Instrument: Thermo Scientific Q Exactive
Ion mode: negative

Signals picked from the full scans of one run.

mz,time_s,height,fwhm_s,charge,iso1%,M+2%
352.945,379,4.8e4,22,-,-,-
141.895,379,4.5e4,21,-,-,-
146.054,379,3.6e4,16,-,-,-
153.031,379,3.2e4,18,-,-,-
127.015,379,3.2e4,26,-,-,-
83.050,379,3.0e4,15,-,-,-
135.030,379,5.8e4,16,-,-,-
141.042,379,4.8e4,14,-,-,-
391.071,379,3.7e4,15,-,-,-
100.926,379,3.1e4,22,-,-,-
203.093,380,7.1e4,18,-,-,-
220.996,380,6.8e4,25,-,-,-
145.117,380,6.7e4,8,-,-,-
203.033,380,3.2e4,11,-,-,-
105.046,380,3.0e4,13,-,-,-
118.005,380,2.8e4,118,-,-,-
245.103,380,6.8e4,39,-,-,-
183.005,380,4.4e4,45,-,-,-
144.916,380,3.9e4,19,-,-,-
303.233,380,3.2e4,35,-,-,-
201.983,380,2.9e4,16,-,-,-
145.006,381,6.1e4,14,-,-,-
191.092,381,6.0e4,15,-,-,-
216.901,381,3.6e4,22,-,-,-
139.015,381,3.0e4,42,-,-,-
234.976,382,1.9e5,30,-,-,-
231.087,382,7.8e4,67,-,-,-
286.974,382,7.4e4,35,-,-,-
164.984,382,5.0e4,24,-,-,-
125.036,382,4.4e4,27,-,-,-
149.046,382,4.1e4,21,-,-,-
163.040,382,2.8e4,100,-,-,-
309.068,383,9.9e4,14,-,-,-
202.029,383,8.6e4,26,-,-,-
233.103,383,7.7e4,34,-,-,-
236.971,383,6.9e4,26,-,-,-
213.015,383,6.3e4,22,-,-,-
203.930,383,4.6e4,21,-,-,-
289.129,383,4.6e4,15,-,-,-
229.108,383,4.1e4,36,-,-,-
212.093,383,3.9e4,16,-,-,-
126.020,383,3.2e4,17,-,-,-
169.051,383,3.1e4,57,-,-,-
187.905,383,3.1e4,10,-,-,-
147.030,383,2.4e5,17,-,-,-
143.046,383,1.5e5,14,-,-,-
215.092,383,1.3e5,56,-,-,-
249.047,383,1.1e5,12,-,-,-
331.050,383,5.4e4,15,-,-,-
146.059,383,4.5e4,16,-,-,-
181.917,383,4.4e4,23,-,-,-
289.039,383,4.1e4,17,-,-,-
303.051,383,3.1e4,11,-,-,-
99.009,384,1.6e5,14,-,-,-
117.060,384,7.9e4,11,-,-,-
112.999,384,3.9e4,32,-,-,-
172.961,384,3.6e4,18,-,-,-
168.013,384,2.9e4,18,-,-,-
99.926,384,2.9e5,21,-,-,-
167.044,384,6.9e4,17,-,-,-
164.035,384,5.0e4,18,-,-,-
182.921,385,3.3e5,14,-,-,-
174.992,385,2.4e5,24,-,-,-
203.023,385,1.6e5,28,-,-,-
230.039,385,1.5e5,14,-,-,-
161.082,385,8.4e4,15,-,-,-
217.108,385,5.8e4,49,-,-,-
291.145,385,5.4e4,21,-,-,-
158.911,385,4.9e4,18,-,-,-
313.113,385,4.0e4,8,-,-,-
101.072,385,3.2e4,15,-,-,-
129.039,385,3.0e4,20,-,-,-
154.942,385,2.8e4,12,-,-,-
120.038,386,3.8e4,29,-,-,-
160.061,386,3.1e4,18,-,-,-
173.956,386,3.0e5,80,-,-,-
159.066,386,2.5e5,52,-,-,-
127.040,386,1.3e5,50,-,-,-
138.860,386,1.2e5,17,-,-,-
204.968,386,3.7e4,15,-,-,-
143.915,387,2.6e5,19,-,-,-
136.862,387,1.5e5,19,-,-,-
184.919,387,1.3e5,15,-,-,-
175.061,387,1.3e5,99,-,-,-
157.871,387,1.2e5,15,-,-,-
139.897,387,1.0e5,22,-,-,-
179.919,387,8.0e4,27,-,-,-
130.051,387,5.8e4,25,-,-,-
235.974,387,5.1e4,29,-,-,-
102.020,387,4.9e4,14,-,-,-
256.996,387,4.4e4,24,-,-,-
181.927,387,3.1e4,12,-,-,-
205.928,387,2.9e4,14,-,-,-
315.145,387,2.8e4,12,-,-,-
128.055,387,2.8e4,8,-,-,-
159.869,387,1.0e5,12,-,-,-
123.946,387,7.5e4,9,-,-,-
116.044,387,5.7e4,109,-,-,-
272.086,387,4.4e4,13,-,-,-
290.023,387,3.2e4,20,-,-,-
121.072,387,3.0e4,48,-,-,-
157.872,388,2.4e5,12,-,-,-
141.894,388,3.8e4,11,-,-,-
83.050,388,2.8e4,5,-,-,-
106.041,389,4.3e4,4,-,-,-
152.986,390,4.8e4,10,-,-,-
125.855,390,4.4e4,12,-,-,-
183.898,390,3.6e4,24,-,-,-
125.043,390,3.0e4,24,-,-,-
186.038,390,3.1e5,19,1,6,-
83.001,390,5.4e4,56,-,-,-
137.905,390,4.5e4,42,-,-,-
268.041,390,4.3e4,10,-,-,-
246.005,390,3.2e4,5,-,-,-
201.113,391,6.5e4,11,-,-,-
124.007,391,6.2e4,8,-,-,-
181.014,391,5.0e4,10,-,-,-
104.001,391,3.7e4,19,-,-,-
179.035,391,3.5e4,12,-,-,-
310.935,391,3.0e4,62,-,-,-
105.039,392,1.1e5,20,-,-,-
83.049,392,5.3e4,34,-,-,-
227.937,393,2.5e5,5,-,-,-
189.013,393,1.6e5,20,-,-,-
166.996,393,8.7e4,5,-,-,-
134.895,393,3.2e4,20,-,-,-
248.999,394,4.3e4,6,-,-,-
270.942,394,3.7e4,76,-,-,-
202.072,394,3.0e4,14,-,-,-
194.906,394,2.9e4,15,-,-,-
182.010,395,7.6e4,11,-,-,-
231.060,395,4.7e4,17,-,-,-
228.937,395,2.8e4,4,-,-,-
144.030,395,4.6e4,14,-,-,-
100.041,395,4.5e4,9,-,-,-
123.989,395,2.9e4,39,-,-,-
140.036,396,1.9e5,5,-,-,-
96.046,396,1.1e5,5,-,-,-
94.030,396,9.7e4,9,-,-,-
184.025,396,9.4e4,5,-,-,-
83.050,396,3.8e4,5,-,-,-
141.070,398,3.0e5,8,-,-,-
144.028,398,3.3e4,22,-,-,-
181.135,399,4.4e4,133,-,-,-
187.098,401,2.1e5,13,-,-,-
144.975,402,3.0e4,19,-,-,-
105.046,402,2.9e4,136,-,-,-
71.014,403,2.1e5,8,-,-,-
122.033,403,1.9e5,176,-,-,-
348.087,403,5.8e4,8,-,-,-
118.014,403,5.6e4,7,-,-,-
182.922,404,5.5e4,13,-,-,-
100.986,404,3.0e4,22,-,-,-
166.023,405,4.1e4,18,-,-,-
243.010,406,7.3e4,564,-,-,-
205.072,407,1.3e5,55,-,-,-
398.120,407,8.5e4,14,-,-,-
83.050,407,3.4e4,8,-,-,-
171.006,407,3.4e4,14,-,-,-
187.109,407,4.6e4,7,-,-,-
253.009,407,3.5e4,14,-,-,-
191.020,407,3.4e4,45,-,-,-
237.084,408,2.9e4,13,-,-,-
187.061,409,9.5e4,80,-,-,-
219.087,410,6.7e4,29,-,-,-
133.064,410,4.9e4,5,-,-,-
173.082,411,8.6e4,46,-,-,-
133.063,411,6.0e4,11,-,-,-
148.991,411,3.3e4,7,-,-,-
189.077,411,5.1e4,95,-,-,-
135.019,411,4.8e4,16,-,-,-
132.965,412,5.6e4,19,-,-,-
256.092,412,5.6e4,16,-,-,-
135.021,413,3.7e4,15,-,-,-
128.940,413,3.3e4,76,-,-,-
273.053,414,1.4e5,8,-,-,-
207.081,414,9.5e4,5,-,-,-
664.117,414,3.5e4,10,-,-,-
355.056,414,3.4e4,9,-,-,-
187.109,415,5.9e4,8,-,-,-
217.072,415,4.8e4,19,-,-,-
83.050,415,3.9e4,8,-,-,-
133.064,415,3.8e4,11,-,-,-
152.919,416,7.0e4,50,-,-,-
104.021,416,1.9e5,107,-,-,-
123.858,416,1.0e5,8,-,-,-
140.963,417,2.4e5,3,1,7,-
124.906,417,1.0e5,124,-,-,-
165.038,417,7.5e4,104,-,-,-
228.799,417,3.5e4,50,-,-,-
156.998,418,6.8e4,111,-,-,-
176.817,418,5.2e4,47,-,-,-
143.035,418,4.6e4,89,-,-,-
249.840,418,3.3e4,41,-,-,-
224.803,419,2.4e5,58,-,-,-
123.858,419,1.1e5,7,-,-,-
150.921,419,1.5e5,49,-,-,-
245.845,419,1.0e5,41,-,-,-
236.879,419,8.0e4,52,-,-,-
178.815,420,6.8e4,50,-,-,-
